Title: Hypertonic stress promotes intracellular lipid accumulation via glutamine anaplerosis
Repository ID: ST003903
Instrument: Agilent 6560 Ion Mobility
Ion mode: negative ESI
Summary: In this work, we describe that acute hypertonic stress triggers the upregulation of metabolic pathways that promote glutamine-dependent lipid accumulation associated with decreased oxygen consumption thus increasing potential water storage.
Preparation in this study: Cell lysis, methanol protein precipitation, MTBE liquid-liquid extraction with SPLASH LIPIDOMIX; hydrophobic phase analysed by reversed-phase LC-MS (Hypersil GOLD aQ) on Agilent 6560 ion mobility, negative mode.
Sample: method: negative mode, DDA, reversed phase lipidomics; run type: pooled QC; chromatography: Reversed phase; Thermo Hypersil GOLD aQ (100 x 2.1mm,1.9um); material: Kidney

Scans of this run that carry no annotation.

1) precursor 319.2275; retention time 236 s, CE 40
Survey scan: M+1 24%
104.9934 100
125.9756 6
162.1722 15
191.8708 16
192.0733 6
206.8704 9
231.2942 16
235.9973 10
239.1214 9
247.8883 23
270.1187 8
290.9564 13
303.8948 6
305.2054 31

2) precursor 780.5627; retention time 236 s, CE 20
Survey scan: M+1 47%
167.1088 11
216.0248 10
223.0000 3
236.9780 4
259.0179 4
261.1327 3
275.2394 7
278.9855 7
301.2182 7
319.1711 6
319.2295 100
394.9950 4
508.0034 4
556.9976 5
564.9849 4
613.0503 4

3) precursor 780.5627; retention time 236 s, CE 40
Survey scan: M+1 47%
127.0025 22
149.0930 28
164.9958 4
167.1067 27
179.1117 30
204.9876 14
238.9723 18
245.1369 20
291.2352 11
301.2166 9
319.2264 100
320.2322 12
347.9245 3
356.8140 9
373.2388 4
410.9843 18
412.9872 18
574.4695 4
658.1575 4
670.4099 3
695.7704 14

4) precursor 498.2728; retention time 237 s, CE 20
102.9787 3
205.1588 5
275.8803 10
280.9449 32
287.7098 6
298.9916 18
299.7334 8
301.1340 65
301.2164 100
311.2560 15
345.8523 3
350.9795 19
365.0045 52
394.9878 38
405.8113 4
412.7628 4
420.3744 4
432.7389 7
439.9796 4
498.2662 36

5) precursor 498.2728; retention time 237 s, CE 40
125.0863 89
125.1069 11
140.0115 100
161.0981 4
166.1993 6
194.8927 10
247.9212 14
315.6924 7
335.2589 86
381.8111 6
397.0761 10
397.9153 5
413.0431 6
429.2167 6
431.1926 8
451.1931 4
456.0435 6
461.4123 9
463.5434 4
478.0096 8
485.4717 7
488.0604 25

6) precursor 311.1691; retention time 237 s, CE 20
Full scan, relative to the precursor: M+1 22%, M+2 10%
115.1221 4
141.9477 3
184.0167 100
190.8466 3
214.9180 8
229.9636 4
230.1377 6
286.7729 5
298.0083 6
311.1708 37

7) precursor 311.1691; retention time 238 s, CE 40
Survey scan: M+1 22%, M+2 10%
183.0104 100
183.0607 4
183.7893 8
216.0562 3
243.0041 3
278.1275 3

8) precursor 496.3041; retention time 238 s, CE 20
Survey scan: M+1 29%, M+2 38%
109.9005 8
115.0773 27
172.2185 6
202.8002 13
232.0827 9
315.1120 33
320.9673 100
332.0339 59
333.0038 15
351.2465 41
428.1586 9
437.2491 61
472.9773 8

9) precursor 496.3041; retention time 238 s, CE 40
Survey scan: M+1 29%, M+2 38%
113.9018 6
258.0001 100
258.0613 4
292.9876 64
293.8040 5
324.1070 3
327.9790 3
433.6507 8
444.7913 11
479.4642 9

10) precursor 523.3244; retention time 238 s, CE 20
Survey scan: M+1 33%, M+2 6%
113.0622 100
125.0038 9
140.0076 19
261.0423 9
273.0407 4
306.1659 3
317.0158 10
327.2366 13
378.9844 21
403.8457 7
486.3939 7

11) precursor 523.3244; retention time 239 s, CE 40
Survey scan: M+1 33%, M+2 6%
191.8711 4
273.1614 8
372.2320 6
388.3622 100
398.9916 69
435.9261 6
443.9997 10

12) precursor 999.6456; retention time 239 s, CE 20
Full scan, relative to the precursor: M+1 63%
143.0062 3
253.2154 6
478.2926 100
479.2983 6
538.3134 56
539.2612 4
979.0543 6

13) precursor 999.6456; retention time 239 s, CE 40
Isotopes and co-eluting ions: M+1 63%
253.2167 91
254.2179 5
278.9972 4
301.1680 7
354.9701 5
478.2936 100
479.2986 9
758.0153 3
798.0043 5

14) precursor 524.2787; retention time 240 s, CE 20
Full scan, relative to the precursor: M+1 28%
283.2438 100
283.3039 4
286.8141 4
327.2357 83
327.2742 7
341.8614 3
520.8356 5
524.2731 24

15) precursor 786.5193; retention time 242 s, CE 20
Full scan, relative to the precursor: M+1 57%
323.1818 4
325.1843 100
326.1932 5
504.9795 3
507.0062 3
646.0344 4

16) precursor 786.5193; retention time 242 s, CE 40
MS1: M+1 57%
325.1839 100
326.1866 4
517.0109 3
614.0198 5

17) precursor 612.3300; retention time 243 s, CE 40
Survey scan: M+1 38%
111.0804 100
148.0370 12
193.0529 46
224.1733 43
224.9929 38
229.1974 97
229.2261 17
242.0879 61
244.7725 10
283.2395 26
291.9837 72
294.9924 82
295.0225 37
311.1855 65
352.0230 86
358.1869 11
393.4265 12
402.8332 11
424.9851 37
447.0374 46
453.0071 60
456.8531 12

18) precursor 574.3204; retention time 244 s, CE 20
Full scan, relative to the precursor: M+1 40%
112.9850 100
232.9858 6
278.9816 3
380.2503 3
529.2242 4

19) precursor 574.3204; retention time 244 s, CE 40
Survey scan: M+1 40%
101.0224 6
112.9856 100
270.9948 7
342.9718 4
351.0123 13
454.0173 7

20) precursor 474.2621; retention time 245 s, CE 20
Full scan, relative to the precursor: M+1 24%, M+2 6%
196.0395 24
226.9580 15
263.2781 18
277.2144 100
278.2068 8
324.9959 7
329.9965 8
352.0006 25
359.9810 4
413.9766 7
429.3033 12

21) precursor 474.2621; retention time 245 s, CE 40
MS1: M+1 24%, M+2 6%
123.8888 6
130.1329 13
137.0328 12
137.8766 34
198.7949 11
214.9282 5
228.0328 20
242.1523 7
276.8140 6
281.7494 5
283.7254 23
292.7455 6
293.0956 16
340.2244 16
349.7099 9
352.1916 14
353.9162 6
370.9450 8
385.9762 100
386.2259 8
395.2009 8
442.2043 5

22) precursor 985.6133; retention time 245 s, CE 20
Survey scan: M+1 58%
327.2323 11
524.2786 100
525.2827 7

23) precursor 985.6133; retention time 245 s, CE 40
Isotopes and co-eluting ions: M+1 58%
117.0670 7
133.1017 5
140.0097 6
196.0377 4
214.0482 16
229.1976 8
283.2440 46
327.2325 100
328.2408 3
463.9810 4
524.2803 32
602.9226 4
864.0291 4
926.0541 3

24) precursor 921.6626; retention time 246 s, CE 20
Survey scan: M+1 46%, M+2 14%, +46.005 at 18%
263.2264 3
326.2055 20
378.8290 3
457.5370 6
460.3235 100
552.7217 11
617.0641 22
715.0182 11
787.8906 11

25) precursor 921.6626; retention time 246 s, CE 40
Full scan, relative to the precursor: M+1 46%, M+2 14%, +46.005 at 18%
202.0130 58
208.1024 6
304.2288 55
310.8067 5
314.2609 3
316.6590 23
335.0071 58
403.3011 28
406.9716 84
469.9803 25
493.0028 26
511.0283 5
562.5713 8
612.5733 57
631.6972 57
697.0375 100

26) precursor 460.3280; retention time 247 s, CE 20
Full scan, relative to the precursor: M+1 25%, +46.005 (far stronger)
135.3248 100
152.3333 20
160.9835 62
284.6455 31

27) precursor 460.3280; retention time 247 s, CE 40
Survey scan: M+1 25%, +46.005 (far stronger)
183.6330 27
420.3881 100

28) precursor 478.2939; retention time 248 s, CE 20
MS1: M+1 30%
111.8994 21
115.9667 7
122.9695 7
141.9975 10
163.8557 5
171.8856 6
179.9176 6
195.9731 7
253.2118 87
268.9670 46
281.0670 9
285.0473 100
285.0855 10
314.8837 6
316.8121 18
322.9863 19
375.0972 45
381.3696 16
402.8684 52
435.7093 16
475.4152 8
478.2943 50

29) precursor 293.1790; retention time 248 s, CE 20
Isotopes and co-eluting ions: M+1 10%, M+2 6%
160.9837 95
161.0363 3
162.8414 21
165.9439 3
169.1526 4
185.0007 81
185.0291 4
200.1846 4
204.9895 7
220.1469 13
222.8752 4
235.8478 3
253.0069 46
271.9044 3
279.2108 3
288.2530 5
291.0513 6
293.1797 100

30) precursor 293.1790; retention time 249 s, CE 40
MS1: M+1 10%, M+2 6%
102.0331 100
102.8482 12
107.9665 6
159.8693 5
176.8206 5
183.1592 5
203.8392 4
212.9912 49
246.0252 3
271.8185 4
279.1991 5

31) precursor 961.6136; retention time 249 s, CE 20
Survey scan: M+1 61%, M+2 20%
303.2323 24
500.2783 100
501.2805 7

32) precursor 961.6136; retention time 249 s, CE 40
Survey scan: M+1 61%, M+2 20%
196.0355 3
259.2440 16
303.2321 100
304.2388 4
359.9808 4
500.2785 10

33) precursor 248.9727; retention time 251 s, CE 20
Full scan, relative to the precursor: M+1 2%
107.1228 2
110.8538 3
132.0806 4
141.1412 2
143.9597 3
144.0416 3
146.0277 2
146.8818 2
170.8116 3
181.1088 2
190.0309 2
214.7855 4
224.7894 2
228.9891 24
246.7619 2
248.9716 100

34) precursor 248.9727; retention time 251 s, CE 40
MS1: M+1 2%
111.9989 26
120.8582 16
122.8307 16
156.8853 42
194.9267 32
201.8606 97
212.1340 16
218.9789 100
221.8694 16
231.2783 21
242.8689 32

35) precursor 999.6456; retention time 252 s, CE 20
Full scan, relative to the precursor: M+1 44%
253.2143 3
342.0424 3
375.0015 4
451.9922 3
458.0613 4
478.2939 100
479.2993 4
524.2701 3
538.3132 43
539.3125 3
598.2717 5

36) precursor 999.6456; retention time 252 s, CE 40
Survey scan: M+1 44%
168.9888 13
224.0724 4
253.2165 93
254.2177 5
327.2304 6
445.1256 4
478.2918 100
478.7901 4
479.2201 4
479.3010 14
539.3192 5
539.3548 7
879.1683 3

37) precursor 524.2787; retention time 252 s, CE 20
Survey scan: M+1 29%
140.0122 71
196.0369 50
214.0474 23
283.2401 54
283.7371 8
283.7968 4
327.2278 100
328.2378 32
524.2791 90

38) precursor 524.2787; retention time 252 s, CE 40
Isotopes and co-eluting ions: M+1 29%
111.5798 5
122.9194 8
214.5615 65
317.8892 5
404.9706 100

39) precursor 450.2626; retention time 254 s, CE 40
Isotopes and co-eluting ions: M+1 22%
217.0130 13
235.2022 5
253.2178 100
277.1406 4

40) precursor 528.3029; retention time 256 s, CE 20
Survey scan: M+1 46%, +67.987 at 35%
140.0074 19
196.0304 25
213.1501 28
219.1336 23
224.0650 20
241.2177 27
242.0455 19
242.9942 13
253.2176 46
287.0270 30
303.1911 34
303.2287 100
304.9990 11
331.2627 24
346.9822 27
352.9851 27
384.9967 19
395.0641 32
405.0131 45
408.4701 9
482.3308 17
488.9855 56

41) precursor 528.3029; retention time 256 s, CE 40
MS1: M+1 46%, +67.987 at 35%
125.0575 100
125.0991 7
141.1246 6
156.0377 48
185.0224 39
202.1225 54
224.0723 100
242.2279 45
248.1170 7
254.9888 23
276.9960 14
289.3160 7
299.6792 7
303.2362 59
315.7544 6
320.9588 20
344.9934 61
364.9770 99
380.3180 6
406.8065 8
422.4942 8
488.2666 8

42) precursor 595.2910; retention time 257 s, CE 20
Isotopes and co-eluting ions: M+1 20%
120.0160 8
144.9904 8
151.0753 11
152.9940 22
205.0441 6
241.0098 8
264.2199 8
279.2368 17
294.9718 6
304.9999 8
335.0147 10
376.9760 5
411.0042 6
415.1807 6
415.2300 10
430.9702 5
451.0045 10
451.0395 8
472.9739 6
489.9610 5
496.0091 6
595.2882 100

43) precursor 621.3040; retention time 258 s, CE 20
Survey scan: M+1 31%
152.9945 50
161.0417 18
171.0036 11
188.1027 17
205.0129 9
241.0116 39
243.0372 9
259.0242 18
305.2531 29
309.9101 12
325.0135 18
334.9937 13
351.9994 9
394.9890 10
397.0288 9
401.0078 12
405.0280 14
431.0533 11
436.9661 9
460.9843 10
522.9756 15
621.3116 100

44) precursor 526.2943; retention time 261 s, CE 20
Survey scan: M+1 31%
196.0314 3
231.2068 5
241.2128 11
285.2509 6
286.2611 9
329.2493 100
330.0706 3
330.2381 9
383.0086 10
466.2913 11
466.9738 5
526.2984 15

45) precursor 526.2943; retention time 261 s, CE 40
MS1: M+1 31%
146.9857 27
152.9962 94
168.0411 8
241.2136 100
242.0821 18
314.7368 12
395.1320 28
484.2111 3

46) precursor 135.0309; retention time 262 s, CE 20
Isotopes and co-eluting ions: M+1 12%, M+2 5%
114.5035 56
115.2784 100
124.6135 38
125.4766 38

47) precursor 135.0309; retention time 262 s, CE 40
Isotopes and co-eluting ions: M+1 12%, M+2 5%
100.8337 52
107.4072 25
112.1203 38
113.6607 100
115.3497 29
119.1703 33
125.3169 39
130.2371 24

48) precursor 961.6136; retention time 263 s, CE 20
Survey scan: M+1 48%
139.0039 4
303.2318 15
304.2310 3
500.2775 100
501.2800 5

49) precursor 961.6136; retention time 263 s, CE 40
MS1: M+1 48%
141.0719 7
150.0678 4
196.0375 8
205.1971 13
223.9891 5
259.2420 16
260.2459 3
279.0024 3
303.2319 100
306.2516 4
387.9980 5
429.4702 5
467.4067 3
500.2785 55
501.2708 7
734.0119 4
800.9980 4
947.5556 4

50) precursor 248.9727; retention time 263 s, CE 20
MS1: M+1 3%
120.8811 2
139.9180 2
164.9824 4
205.8166 3
230.8397 2
242.8302 2
243.2573 2
245.8398 2
248.9708 100

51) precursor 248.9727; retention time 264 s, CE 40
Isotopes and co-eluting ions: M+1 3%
110.0058 100
122.0191 71
145.8414 50
163.0811 50
173.8558 60
195.2326 70
219.8698 90
223.9457 60
237.1347 96

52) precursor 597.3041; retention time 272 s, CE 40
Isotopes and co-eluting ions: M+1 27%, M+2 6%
152.9961 66
223.0002 25
223.0260 3
241.0153 20
256.9746 5
259.0157 9
264.9776 10
268.2277 9
280.9932 13
281.2505 100
282.0719 4
282.2477 18
290.9802 6
309.0147 12
332.9908 8
597.3002 28

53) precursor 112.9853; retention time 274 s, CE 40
106.0209 100

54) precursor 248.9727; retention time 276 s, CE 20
163.0742 41
178.9883 70
179.0373 4
248.9736 100

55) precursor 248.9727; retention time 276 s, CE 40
142.1590 73
150.9291 55
177.0378 45
197.2391 100

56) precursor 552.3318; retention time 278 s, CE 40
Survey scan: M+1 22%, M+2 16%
116.8820 4
139.0757 37
168.9914 47
171.0626 3
227.8494 11
228.9906 57
231.0077 7
233.0179 33
267.2303 100
267.2749 4
299.0055 3
306.9806 22
313.9989 35
343.6762 8
355.0160 33
369.8348 3
449.3343 4

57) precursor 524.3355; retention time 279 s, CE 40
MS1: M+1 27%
123.0273 4
134.9858 45
153.9980 24
164.1350 4
166.8948 11
186.0091 71
194.9912 68
195.0223 5
198.1288 9
199.0452 100
264.9962 29
322.2800 16
348.9757 8
349.0797 10
373.0507 40
375.2293 38
402.1636 5
464.3082 31
466.5365 7
476.9790 4
490.6534 4
513.1360 4

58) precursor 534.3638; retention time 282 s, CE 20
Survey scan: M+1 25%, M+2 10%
116.9946 71
127.0019 81
144.9886 29
145.0525 60
189.0886 49
214.9945 34
239.2374 100
253.2157 41
272.9965 94
283.0643 70
296.9766 77
322.9925 56
324.9855 36
326.2691 73
327.2684 36
336.9877 36
344.9799 37
350.9872 78
366.9806 62
385.9935 79
393.9783 50
434.9852 44

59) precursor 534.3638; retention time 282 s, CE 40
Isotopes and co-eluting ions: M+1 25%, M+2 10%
101.0267 77
126.1668 27
145.9902 46
149.0217 9
154.9852 100
171.9918 61
172.2185 9
174.1650 36
199.9534 14
210.9963 47
211.0166 11
251.0128 66
259.7525 51
291.9838 64
298.9944 59
302.9815 58
304.2647 11
305.0233 31
329.2709 13
348.6770 16
480.7669 14
512.7109 14

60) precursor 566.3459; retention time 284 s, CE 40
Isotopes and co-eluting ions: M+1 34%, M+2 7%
163.0022 7
164.9248 10
251.0084 9
253.2153 6
274.9919 4
281.2471 100
282.2492 14
294.0052 11
320.0132 11
346.9070 4
377.9791 8
378.9972 4
403.0076 6
427.0010 6
504.4456 14

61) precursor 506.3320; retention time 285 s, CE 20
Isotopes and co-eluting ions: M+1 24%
101.0226 52
268.2598 36
271.1141 50
281.2419 22
282.2569 29
288.0460 12
346.9913 45
381.0107 100
408.8215 3
474.3019 82
498.2893 4

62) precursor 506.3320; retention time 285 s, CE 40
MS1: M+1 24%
156.0981 6
169.7907 5
189.0070 42
196.1664 4
221.9964 85
227.0622 14
243.9962 87
311.9882 100
425.8598 5

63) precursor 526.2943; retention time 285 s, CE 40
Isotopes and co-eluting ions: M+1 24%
190.7993 18
280.0138 100
342.9961 44
343.0518 3
348.6770 3
353.9814 52
354.7338 3
